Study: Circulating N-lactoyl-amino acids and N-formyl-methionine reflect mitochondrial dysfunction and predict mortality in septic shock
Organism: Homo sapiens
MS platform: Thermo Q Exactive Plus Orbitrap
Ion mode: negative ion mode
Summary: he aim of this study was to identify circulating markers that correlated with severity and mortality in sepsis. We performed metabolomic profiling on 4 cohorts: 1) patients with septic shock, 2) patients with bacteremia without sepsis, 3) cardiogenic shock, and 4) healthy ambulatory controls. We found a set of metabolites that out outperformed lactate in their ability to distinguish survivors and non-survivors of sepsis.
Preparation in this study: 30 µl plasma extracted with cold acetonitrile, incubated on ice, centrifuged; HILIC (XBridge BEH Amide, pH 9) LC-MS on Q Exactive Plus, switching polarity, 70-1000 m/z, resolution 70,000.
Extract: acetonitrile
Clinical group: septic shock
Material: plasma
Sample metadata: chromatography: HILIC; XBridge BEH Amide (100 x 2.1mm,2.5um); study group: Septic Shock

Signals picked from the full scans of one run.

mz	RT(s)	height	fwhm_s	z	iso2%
442.030	345	2.6e5	5	-	-
280.979	345	2.2e5	24	-	-
305.083	345	1.9e5	33	-	-
648.046	346	1.1e6	6	-	-
650.053	346	7.9e5	7	-	-
70.340	346	7.5e5	5	-	-
732.056	346	6.7e5	5	-	-
360.027	346	4.2e5	3	-	-
429.023	346	2.9e5	37	-	-
292.011	346	2.2e5	14	-	-
278.024	346	2.2e5	5	-	-
207.008	346	1.8e5	11	-	-
215.010	346	1.6e5	26	-	-
88.563	346	1.4e5	6	-	-
70.451	346	1.3e5	5	-	-
82.003	347	1.2e6	26	-	-
209.004	347	9.9e5	36	-	-
387.006	347	7.8e5	7	-	-
305.000	347	5.6e5	34	-	-
862.002	347	4.6e5	11	-	-
144.024	347	4.2e5	37	-	-
469.001	347	4.1e5	8	-	-
932.026	347	4.0e5	10	-	-
304.843	347	3.8e5	16	-	-
386.993	347	3.8e5	33	-	-
659.001	347	2.4e5	8	-	-
387.279	347	2.2e5	33	-	-
292.003	347	2.1e5	8	-	-
932.527	347	1.8e5	8	-	-
73.002	347	1.6e5	7	-	-
127.997	348	1.0e6	37	-	-
809.022	348	6.1e5	9	2	-
727.019	348	6.0e5	7	-	-
768.020	348	4.9e5	16	2	-
79.451	348	4.4e5	9	-	-
183.013	348	3.0e5	38	-	-
304.995	348	2.6e5	6	-	-
550.989	348	2.2e5	9	-	-
140.992	349	9.3e5	9	-	-
70.340	349	9.0e5	29	-	-
140.108	349	6.7e5	11	-	-
891.024	349	5.8e5	9	2	-
106.986	349	4.5e5	16	-	-
128.005	349	2.5e5	34	-	-
594.990	349	2.3e5	9	-	-
833.485	349	2.1e5	9	-	-
781.004	349	1.6e5	6	-	-
985.008	351	1.1e6	10	1	-
116.972	351	9.3e5	34	-	-
141.028	351	9.3e5	21	-	-
141.004	351	8.4e5	16	-	-
469.064	351	6.6e5	33	-	-
698.500	351	5.3e5	9	-	-
135.030	351	4.4e5	8	-	-
96.759	351	3.2e5	34	-	-
821.504	351	3.2e5	9	-	-
304.964	351	2.3e5	16	-	-
701.022	351	2.2e5	31	-	-
838.545	351	2.0e5	23	-	-
117.259	351	1.7e5	13	-	-
82.114	351	1.6e5	16	-	-
117.019	352	6.3e5	3	-	-
739.501	352	4.2e5	14	-	-
944.005	352	4.1e5	13	-	-
141.128	352	3.0e5	15	-	-
141.063	352	2.0e5	14	-	-
727.521	352	1.9e5	11	-	-
305.038	353	1.2e6	34	-	-
141.040	353	8.3e5	15	-	-
223.029	353	7.9e5	37	-	-
801.086	354	1.2e6	5	-	-
128.035	354	1.1e6	6	-	-
210.050	354	9.5e5	7	-	-
495.056	354	9.4e5	6	-	-
577.059	354	6.3e5	5	-	-
743.044	354	4.5e5	6	-	-
661.042	354	4.4e5	6	-	-
228.062	354	2.8e5	5	-	-
98.025	354	2.2e5	20	-	-
345.027	354	2.1e5	9	-	-
125.035	354	2.1e5	6	-	-
825.045	355	2.7e5	5	-	-
140.998	356	1.2e6	14	-	-
318.068	356	1.1e6	7	-	-
340.050	356	5.5e5	8	-	-
176.044	356	4.4e5	8	-	-
422.054	356	4.0e5	6	-	-
482.074	356	3.5e5	10	-	-
97.027	356	3.4e5	24	-	-
633.063	356	2.0e5	8	-	-
258.047	357	5.8e5	7	-	-
400.071	357	5.5e5	9	-	-
188.104	357	2.7e5	6	-	-
564.078	357	2.1e5	10	-	-
715.072	357	1.9e5	10	-	-
350.044	359	1.2e6	6	-	-
432.047	359	9.2e5	6	-	-
268.042	359	8.8e5	8	-	-
141.042	359	8.4e5	7	-	-
517.060	359	7.6e5	6	-	-
239.077	359	7.0e5	6	-	-
514.050	359	5.8e5	5	-	-
599.064	359	4.3e5	6	-	-
188.045	359	3.2e5	5	-	-
221.066	359	2.1e5	35	-	-
208.020	359	2.0e5	6	-	-
293.033	359	1.9e5	5	-	-
295.052	360	1.1e6	6	-	-
377.055	360	9.1e5	7	-	-
459.058	360	5.4e5	8	-	-
541.061	360	4.7e5	5	-	-
155.033	360	4.6e5	37	-	-
114.019	360	2.9e5	9	-	-
623.064	360	2.6e5	6	-	-
211.030	360	2.4e5	7	-	-
126.017	360	2.4e5	9	-	-
222.911	360	1.9e5	8	-	-
616.998	360	1.7e5	20	-	-
235.031	361	2.7e5	7	-	-
317.034	361	2.2e5	6	-	-
87.009	361	2.2e5	11	-	-
95.025	361	1.7e5	14	-	-
141.050	361	1.7e5	9	-	-
140.970	361	1.7e5	13	-	-
141.064	361	1.5e5	9	-	-
881.049	362	2.0e5	20	-	-
237.049	363	1.0e6	5	-	-
275.038	363	5.8e5	5	-	-
401.055	363	3.6e5	5	-	-
141.129	363	2.7e5	17	-	-
118.041	363	1.6e5	7	-	-
91.030	363	1.2e5	9	-	-
140.993	364	1.0e6	6	-	-
154.012	364	2.1e5	5	-	-
185.076	364	1.7e5	7	-	-
146.046	365	1.2e6	5	-	-
131.083	365	8.3e5	5	-	-
338.094	365	6.0e5	5	-	-
332.083	365	5.8e5	5	-	-
414.087	365	4.9e5	8	-	-
250.031	365	4.2e5	5	-	-
496.090	365	4.1e5	5	-	-
790.935	365	2.5e5	6	-	-
71.014	365	1.6e5	14	-	-
256.091	367	1.2e6	5	-	-
174.088	367	1.2e6	6	-	-
141.029	367	9.0e5	13	-	-
124.998	367	2.2e5	18	-	-
174.037	367	2.1e5	9	-	-
222.983	367	1.9e5	14	-	-
141.042	368	7.1e5	11	-	-
885.964	368	3.4e5	16	2	-
532.983	369	8.5e5	16	-	-
606.970	369	4.2e5	11	-	-
587.476	369	4.2e5	16	-	-
133.014	369	3.7e5	7	-	-
897.508	369	2.6e5	34	-	-
845.966	369	2.3e5	18	-	-
73.002	369	2.3e5	11	-	-
82.003	370	1.1e6	6	-	-
696.988	370	1.0e6	14	-	-
762.960	370	9.5e5	18	-	-
798.045	370	9.4e5	13	1	-
791.981	370	8.0e5	10	-	-
822.006	370	8.0e5	10	-	-
778.992	370	7.5e5	10	-	-
717.043	370	7.2e5	33	-	-
862.001	370	5.8e5	10	2	-
537.016	370	5.5e5	34	-	-
944.005	370	4.3e5	8	-	-
850.022	370	4.2e5	11	-	-
833.485	370	3.9e5	8	-	-
553.013	370	3.8e5	18	-	-
97.027	370	3.7e5	10	-	-
884.955	370	2.7e5	30	-	-
82.114	370	2.2e5	7	-	-
722.461	370	1.8e5	10	-	-
354.016	370	1.5e5	16	-	-
750.980	371	1.1e6	11	-	-
779.999	371	1.1e6	11	2	-
142.996	371	1.0e6	37	-	-
961.047	371	9.0e5	33	1	-
873.984	371	7.4e5	11	-	-
616.497	371	6.6e5	9	-	-
657.498	371	6.5e5	8	-	-
669.479	371	6.0e5	8	-	-
698.500	371	5.9e5	9	2	-
768.020	371	5.6e5	9	-	-
688.973	371	5.3e5	8	-	-
721.958	371	5.1e5	10	-	-
76.257	371	4.8e5	34	-	-
803.961	371	4.8e5	16	2	-
390.034	371	4.3e5	14	-	-
305.200	371	3.8e5	9	-	-
305.051	371	3.5e5	33	-	-
676.992	371	3.1e5	11	-	-
619.019	371	3.1e5	33	-	-
289.011	371	2.8e5	34	-	-
554.040	371	2.6e5	10	-	-
96.009	371	2.3e5	53	-	-
